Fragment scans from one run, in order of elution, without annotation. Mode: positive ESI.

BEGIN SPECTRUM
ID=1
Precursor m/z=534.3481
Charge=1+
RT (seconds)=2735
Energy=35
517.1767=999
309.1546=29
473.3280=26
429.2650=25
265.0229=25
353.1968=20
176.9910=20
221.1411=18
322.8290=15
190.9444=15
410.8918=13
235.0549=13
397.1053=12
END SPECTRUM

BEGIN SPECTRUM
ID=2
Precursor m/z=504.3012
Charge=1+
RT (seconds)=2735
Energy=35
487.0569=999
441.0121=149
235.1150=131
278.9344=111
323.0109=94
366.9941=82
190.9752=82
147.0203=57
385.1827=46
440.3880=29
410.8878=26
207.1128=21
295.1170=17
339.1284=15
177.0796=15
253.2686=15
428.9796=13
297.2402=13
221.1502=12
399.2621=11
209.1908=11
END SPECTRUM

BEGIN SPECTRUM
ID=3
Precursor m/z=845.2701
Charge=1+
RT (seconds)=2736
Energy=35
683.1191=999
551.1390=902
301.1504=852
827.1716=610
550.2582=596
549.1184=510
682.0203=484
303.1294=408
827.8050=394
471.3080=349
677.2161=328
695.2585=290
536.4852=283
302.0107=229
535.2560=217
489.1498=178
505.2174=160
561.2957=156
813.1880=146
629.9728=139
773.3154=136
613.4265=132
651.2589=132
386.1856=103
675.7315=100
354.9995=94
465.4119=90
394.1825=90
END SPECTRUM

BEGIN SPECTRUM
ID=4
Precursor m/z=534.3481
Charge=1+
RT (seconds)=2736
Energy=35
517.2332=999
265.0474=33
309.2050=30
429.1864=29
177.0850=27
473.2208=26
221.0928=18
353.1550=18
498.9904=14
190.8487=14
322.9301=13
397.0959=11
278.9909=10
END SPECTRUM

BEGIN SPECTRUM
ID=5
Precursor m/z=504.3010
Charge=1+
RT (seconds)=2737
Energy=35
487.1018=999
234.9828=134
441.1098=117
323.0313=100
278.9580=99
366.9886=85
190.9903=77
147.0261=66
385.1863=39
440.4774=23
297.1660=18
295.1395=16
411.1279=14
207.1052=14
251.1139=14
339.0172=13
341.2882=13
278.3503=13
177.0995=12
220.9516=11
399.1094=11
END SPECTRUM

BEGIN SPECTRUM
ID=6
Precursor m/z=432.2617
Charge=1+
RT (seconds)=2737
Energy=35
398.1728=999
271.1867=100
415.2242=46
235.1647=29
356.1102=28
280.1419=19
192.0542=14
268.1070=13
236.0559=12
166.9861=12
157.1305=12
147.0930=10
276.9485=10
END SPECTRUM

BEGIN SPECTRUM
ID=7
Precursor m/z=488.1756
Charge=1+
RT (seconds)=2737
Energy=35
471.7448=999
327.1212=811
313.1604=260
471.0376=200
343.1349=192
399.9113=192
379.3632=170
296.6953=168
307.0300=157
289.1605=148
345.1923=115
401.0804=114
241.0454=113
335.0469=107
448.1548=100
309.0866=97
453.4796=94
164.1459=89
234.7535=63
305.2910=63
316.3149=61
186.9959=60
225.1576=58
319.3951=58
403.2062=57
436.0966=55
310.9655=55
443.0723=50
END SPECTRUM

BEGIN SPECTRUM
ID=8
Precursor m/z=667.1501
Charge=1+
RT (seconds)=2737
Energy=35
287.0483=999
535.0864=624
581.1653=51
449.0880=47
491.2158=34
648.2809=24
419.1059=20
517.1400=15
622.2161=10
END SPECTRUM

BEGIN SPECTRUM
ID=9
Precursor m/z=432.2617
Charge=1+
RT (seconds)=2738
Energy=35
398.0797=999
397.4483=418
271.1652=106
415.1410=45
356.0793=39
355.0549=18
279.2742=15
167.0087=14
267.9164=13
328.9699=13
236.1814=13
266.8611=13
373.0359=11
312.1141=11
138.9247=11
END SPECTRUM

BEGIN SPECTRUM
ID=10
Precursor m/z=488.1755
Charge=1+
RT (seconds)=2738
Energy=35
471.3985=999
327.1043=679
444.9362=442
457.3553=301
283.2268=219
385.0947=210
343.1094=181
443.1331=180
313.3575=175
308.0426=155
306.7833=148
323.9326=131
259.2373=129
186.9544=121
247.2880=113
374.3105=113
319.3217=110
262.8053=84
431.6609=82
401.8095=77
294.2515=76
295.0248=73
292.3004=69
191.2250=65
289.1231=65
345.3651=57
375.3582=53
250.3098=53
END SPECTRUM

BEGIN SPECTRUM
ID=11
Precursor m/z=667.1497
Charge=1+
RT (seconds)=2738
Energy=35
287.0378=999
535.0818=586
581.0967=48
449.1130=46
491.1457=35
419.2186=17
648.1320=16
517.1189=13
649.1648=13
623.2663=10
END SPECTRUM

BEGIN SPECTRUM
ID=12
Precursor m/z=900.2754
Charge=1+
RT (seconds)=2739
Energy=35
768.2838=999
519.1051=702
651.6245=651
652.2747=579
750.0209=428
272.1159=341
520.0464=337
330.3573=260
608.1550=190
881.7454=169
576.3946=161
767.5892=151
544.3984=135
882.5201=119
854.7567=113
271.0445=105
688.6077=104
732.2424=87
769.3710=86
715.3582=80
773.1292=73
411.9709=72
488.3762=68
457.7612=67
361.1660=66
363.0053=64
708.4927=64
561.5215=64
END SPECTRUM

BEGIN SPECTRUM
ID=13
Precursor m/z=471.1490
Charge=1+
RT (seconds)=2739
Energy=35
453.9224=999
457.1576=745
435.6699=619
239.2890=582
281.1020=573
144.8977=556
399.9071=421
382.2754=404
390.8390=399
458.1333=365
428.1794=349
430.3168=319
196.8825=301
263.2975=261
163.1995=234
409.3037=228
209.1178=217
323.2548=184
455.4655=183
385.3841=150
END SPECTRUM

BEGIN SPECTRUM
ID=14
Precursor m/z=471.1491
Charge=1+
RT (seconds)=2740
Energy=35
454.2979=999
455.1338=699
428.3683=576
165.1367=520
331.9009=338
400.2519=290
378.9759=242
443.3906=242
343.2250=194
435.7225=191
290.0984=187
END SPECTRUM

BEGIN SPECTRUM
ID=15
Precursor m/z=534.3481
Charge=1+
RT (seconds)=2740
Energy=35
518.1884=999
517.2158=738
287.1771=222
449.1575=44
309.0930=37
474.2770=34
353.0846=28
177.0462=28
430.3091=27
190.9156=26
265.0636=26
221.0523=22
429.2438=20
473.1736=20
397.1853=19
310.0801=18
278.9327=17
266.0518=16
235.0155=16
354.1316=14
367.0717=12
385.2411=12
322.9486=10
323.9661=10
END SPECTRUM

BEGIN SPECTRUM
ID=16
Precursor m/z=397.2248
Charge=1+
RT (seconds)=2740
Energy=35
147.0024=999
235.0869=620
190.9251=604
179.0770=407
379.2216=403
278.8777=325
311.1058=275
353.2669=237
189.1154=200
266.9664=136
135.0072=112
144.9839=105
275.0536=94
277.0917=92
335.2124=84
232.9814=84
257.1497=81
321.0535=81
364.9742=69
367.1706=66
337.2379=66
222.8636=65
167.0771=63
355.1802=54
207.1703=53
360.9596=46
177.0768=40
253.1308=38
END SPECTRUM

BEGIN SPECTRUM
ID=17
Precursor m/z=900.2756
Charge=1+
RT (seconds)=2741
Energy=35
487.9643=999
767.9587=969
487.1489=899
520.2940=880
330.1812=673
732.2020=661
652.3044=640
271.1782=627
750.2143=601
881.9437=581
882.5712=530
772.3456=504
735.6658=467
738.3520=440
724.3264=406
519.3552=365
811.3670=359
760.2535=341
719.8275=333
798.4374=244
718.0428=241
662.6166=230
651.2597=216
400.1219=200
469.1542=196
855.2468=189
331.0016=185
706.4841=182
END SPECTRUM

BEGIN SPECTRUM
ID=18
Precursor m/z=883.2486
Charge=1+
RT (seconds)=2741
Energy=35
794.9655=999
865.0717=688
656.8580=487
549.2456=449
861.3542=419
635.0718=310
301.3653=294
855.1096=283
433.0959=279
270.9121=228
821.2756=205
471.2698=204
558.4869=204
815.2121=198
792.9762=186
561.5291=180
691.3665=174
707.5422=157
797.0389=147
754.5714=139
591.3626=133
703.0687=129
422.4483=117
717.7416=112
325.2672=110
829.2473=106
839.3178=93
675.4965=92
END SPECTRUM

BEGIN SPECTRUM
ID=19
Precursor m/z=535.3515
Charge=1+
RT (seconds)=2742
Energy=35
518.1802=999
287.0361=195
517.3190=156
449.1232=42
430.2825=19
354.0912=17
474.2465=16
177.1475=14
265.1016=14
309.9732=13
500.0281=12
266.0492=12
309.0738=12
221.1098=11
191.1697=11
367.8923=10
END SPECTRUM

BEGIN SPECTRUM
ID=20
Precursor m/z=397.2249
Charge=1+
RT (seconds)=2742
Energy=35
146.9755=999
191.0040=858
179.0951=647
234.9791=636
134.9590=372
311.2187=330
278.9891=280
189.1025=233
379.1923=226
266.9761=194
353.1881=161
276.8988=126
233.2043=118
223.0348=98
145.0394=82
220.9256=72
257.2283=69
337.1477=64
149.0600=52
161.1127=51
365.1543=49
354.9494=44
350.9870=38
323.0097=35
335.2162=35
361.3636=33
275.0407=33
349.1408=32
END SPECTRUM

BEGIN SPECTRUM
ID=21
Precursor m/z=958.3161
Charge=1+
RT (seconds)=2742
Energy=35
524.7889=999
766.6414=963
555.2812=900
590.0067=843
615.6127=775
795.4207=734
882.5229=706
446.8793=658
303.9954=632
836.3644=299
898.5381=265
END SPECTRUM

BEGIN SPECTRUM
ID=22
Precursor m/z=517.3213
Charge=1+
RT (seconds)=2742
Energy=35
176.9597=999
473.1682=732
221.0655=612
309.0661=609
265.0759=570
429.2982=507
353.0779=392
385.1187=331
146.9921=269
410.9899=256
279.0522=237
190.9540=224
234.8509=213
499.2177=195
397.2465=188
341.1646=184
175.1201=158
323.0923=151
366.9080=116
253.0585=113
297.1398=112
485.1707=110
441.1537=85
223.1475=82
267.1628=81
162.9652=69
219.0145=68
498.5742=66
END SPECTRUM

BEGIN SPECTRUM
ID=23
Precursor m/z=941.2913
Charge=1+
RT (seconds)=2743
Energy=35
509.0605=999
479.4200=993
583.3739=457
897.3822=420
END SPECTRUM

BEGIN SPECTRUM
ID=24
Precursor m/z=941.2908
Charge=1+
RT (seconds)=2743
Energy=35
528.8768=999
765.0787=702
576.8008=502
753.3529=470
365.2578=427
END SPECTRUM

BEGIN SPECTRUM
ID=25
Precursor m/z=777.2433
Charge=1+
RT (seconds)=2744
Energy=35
615.1525=999
759.2441=674
718.5578=527
597.4294=515
601.1027=465
471.1782=320
627.2727=320
693.9968=301
565.5569=261
500.5846=227
527.2477=220
645.3543=214
719.3973=206
562.2941=198
711.0370=165
270.2908=165
584.4742=158
598.0434=150
484.4931=146
624.2109=131
372.2176=128
301.2253=109
426.8270=102
631.1055=102
730.4026=102
554.3226=87
289.1147=72
740.9063=65
END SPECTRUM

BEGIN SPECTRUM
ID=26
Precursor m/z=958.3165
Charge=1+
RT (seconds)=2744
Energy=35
796.0050=999
940.1499=758
644.8242=633
525.0552=446
299.1188=446
765.3315=434
600.5500=378
886.4434=361
922.4993=346
914.4667=243
END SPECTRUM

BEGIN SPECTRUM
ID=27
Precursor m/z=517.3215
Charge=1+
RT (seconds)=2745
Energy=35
177.0272=999
429.2314=803
473.2487=766
265.0020=671
309.0480=620
221.0984=552
353.1901=455
385.1530=312
397.2193=266
499.0088=261
278.9693=240
191.0092=226
297.2062=214
341.1909=207
147.0745=190
411.1244=157
253.0424=150
366.9866=148
322.8127=146
175.2277=119
235.2209=106
223.0365=101
311.0999=72
441.5016=72
440.8873=53
267.1931=47
454.9086=42
161.1468=39
END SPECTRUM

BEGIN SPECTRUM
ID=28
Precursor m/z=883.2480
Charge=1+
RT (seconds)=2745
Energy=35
865.1858=999
740.6685=988
864.5478=752
376.2969=742
545.0953=608
867.7750=519
549.1871=518
433.0768=458
839.0859=422
704.2745=403
811.5999=400
443.2245=383
271.2669=373
422.3250=283
530.9126=283
686.4238=266
707.2801=237
591.1288=222
527.5563=220
577.1581=220
345.4074=207
463.9078=207
710.9250=207
651.5087=162
720.9886=148
808.3920=147
300.9664=146
589.2893=132
END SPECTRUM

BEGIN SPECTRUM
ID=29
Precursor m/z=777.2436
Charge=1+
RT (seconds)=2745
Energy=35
615.3205=999
759.2759=925
601.7130=709
462.2234=541
733.4329=513
379.2665=444
717.3242=444
411.9165=382
719.1382=366
471.0073=350
465.2632=317
356.1599=306
507.0742=299
433.5151=287
473.6507=267
645.1385=266
387.4105=234
494.6896=221
603.3605=219
581.9211=212
508.1208=201
505.1505=201
745.8838=191
687.4315=187
747.4051=165
597.6834=155
388.1708=149
312.9160=139
END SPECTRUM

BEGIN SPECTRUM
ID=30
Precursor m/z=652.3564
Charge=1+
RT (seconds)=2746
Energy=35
599.0106=999
235.0571=117
598.3271=111
271.0476=97
278.9761=95
248.9958=81
292.9418=73
272.0315=70
520.1749=67
323.0061=66
191.0459=64
571.0920=60
634.4628=58
337.0465=53
557.0062=51
380.9762=46
367.0153=39
202.9965=38
334.8843=38
519.0796=36
422.9257=30
277.0494=27
511.0545=26
247.0150=26
321.0428=25
467.0549=25
365.0731=25
204.9609=23
END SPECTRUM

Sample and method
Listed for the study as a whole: Petroselinum crispum, blank sample
Instrument: LTQ-FT (Thermo Fisher Scientific)
Sample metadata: cultivar: Paramount; tissue: shoot; organism: Petroselinum crispum; treatment: greenhouse grown
Title: LC-MS analysis of parsley
Repository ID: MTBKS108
